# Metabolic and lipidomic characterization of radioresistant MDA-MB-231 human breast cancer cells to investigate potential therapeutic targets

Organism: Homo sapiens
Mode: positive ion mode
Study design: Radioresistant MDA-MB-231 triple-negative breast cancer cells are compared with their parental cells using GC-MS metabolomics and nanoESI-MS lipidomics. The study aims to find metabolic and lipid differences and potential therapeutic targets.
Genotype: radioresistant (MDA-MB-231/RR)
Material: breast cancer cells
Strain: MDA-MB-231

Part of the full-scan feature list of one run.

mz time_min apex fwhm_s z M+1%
592.8 1.48 4.7e4 8 - -
507.6 1.49 5.6e4 4 - -
1011.5 1.49 1.6e5 11 - -
578.7 1.49 4.2e4 6 - -
1009.4 1.49 4.2e4 8 - -
801.0 1.49 9.2e4 9 - -
758.5 1.49 4.9e4 4 - -
1011.8 1.49 1.0e5 4 - -
786.1 1.50 4.7e4 3 - -
803.9 1.50 6.9e4 7 - -
1012.0 1.50 9.6e4 2 - -
720.4 1.50 4.4e4 5 - -
1013.4 1.51 6.5e4 6 - -
608.5 1.51 4.7e4 4 - -
803.1 1.51 1.3e5 12 1 53
1010.9 1.51 1.0e5 1 - -
788.1 1.52 7.2e4 3 - -
732.5 1.52 5.4e4 5 1 67
785.8 1.52 4.7e4 3 - -
610.1 1.52 4.9e4 11 - -
760.9 1.52 8.6e4 1 1 47
819.3 1.52 7.9e4 10 - -
507.6 1.52 5.7e4 4 - -
1011.2 1.53 1.7e5 12 - -
818.9 1.53 7.9e4 13 - -
592.8 1.53 4.7e4 14 - -
611.1 1.53 4.5e4 2 - -
801.6 1.53 8.7e4 10 - -
786.3 1.53 9.4e4 3 - -
788.0 1.53 8.1e4 1 - -
1010.5 1.53 6.5e4 3 - -
803.9 1.53 8.2e4 6 - -
818.6 1.54 6.4e4 2 - -
1011.0 1.54 1.2e5 0 - -
788.9 1.54 4.8e4 6 - -
506.6 1.54 1.3e5 10 1 39
801.9 1.54 7.5e4 6 - -
720.4 1.54 4.4e4 3 - -
608.9 1.54 4.3e4 2 - -
789.2 1.54 5.6e4 6 - -
803.2 1.55 1.2e5 2 - -
732.5 1.55 6.0e4 8 - -
594.5 1.55 4.9e4 4 - -
818.5 1.56 5.4e4 6 - -
818.1 1.56 4.7e4 2 - -
608.9 1.56 4.6e4 13 - -
1011.6 1.56 1.5e5 5 - -
787.7 1.56 8.5e4 10 - -
787.3 1.56 1.0e5 5 - -
610.5 1.56 4.4e4 10 - -
1012.1 1.56 1.2e5 14 - -
720.4 1.56 4.5e4 2 - -
802.2 1.57 1.0e5 10 - -
585.1 1.57 5.4e4 2 - -
760.7 1.57 8.8e4 1 - -
800.5 1.57 8.5e4 6 - -
608.4 1.57 4.4e4 6 - -
1009.3 1.57 4.4e4 11 - -
787.1 1.57 1.3e5 20 - -
802.8 1.58 1.2e5 6 - -
1012.8 1.58 8.5e4 1 - -
803.7 1.58 7.9e4 6 - -
610.8 1.58 5.2e4 11 - -
592.4 1.59 4.3e4 7 - -
803.1 1.59 1.2e5 6 - -
1010.4 1.59 5.9e4 5 - -
799.8 1.59 4.2e4 3 - -
789.3 1.59 4.2e4 6 - -
786.7 1.59 1.1e5 2 - -
720.4 1.60 4.7e4 6 - -
610.3 1.60 4.2e4 8 - -
1013.3 1.60 7.0e4 9 - -
787.9 1.61 8.6e4 2 - -
800.7 1.61 7.9e4 3 - -
760.5 1.61 1.1e5 7 1 59
804.5 1.61 5.2e4 3 - -
594.2 1.61 4.4e4 7 - -
609.3 1.61 4.9e4 7 - -
608.6 1.61 4.7e4 5 - -
788.6 1.62 5.7e4 5 - -
584.8 1.62 5.2e4 3 - -
507.5 1.62 5.9e4 3 - -
800.9 1.62 9.8e4 19 - -
762.0 1.62 4.2e4 2 - -
785.0 1.62 4.1e4 4 - -
594.9 1.63 4.8e4 16 - -
786.0 1.63 5.2e4 5 - -
1009.6 1.63 4.3e4 4 - -
800.1 1.64 4.4e4 5 - -
786.3 1.64 7.9e4 1 - -
818.1 1.64 4.4e4 9 - -
1009.3 1.64 5.2e4 6 - -
802.4 1.64 8.2e4 2 - -
760.1 1.64 6.1e4 2 - -
595.0 1.64 4.6e4 1 - -
788.7 1.64 5.9e4 4 - -
585.3 1.64 5.0e4 4 - -
787.7 1.65 7.3e4 3 - -
820.1 1.65 4.3e4 1 - -
802.5 1.65 1.1e5 11 - -
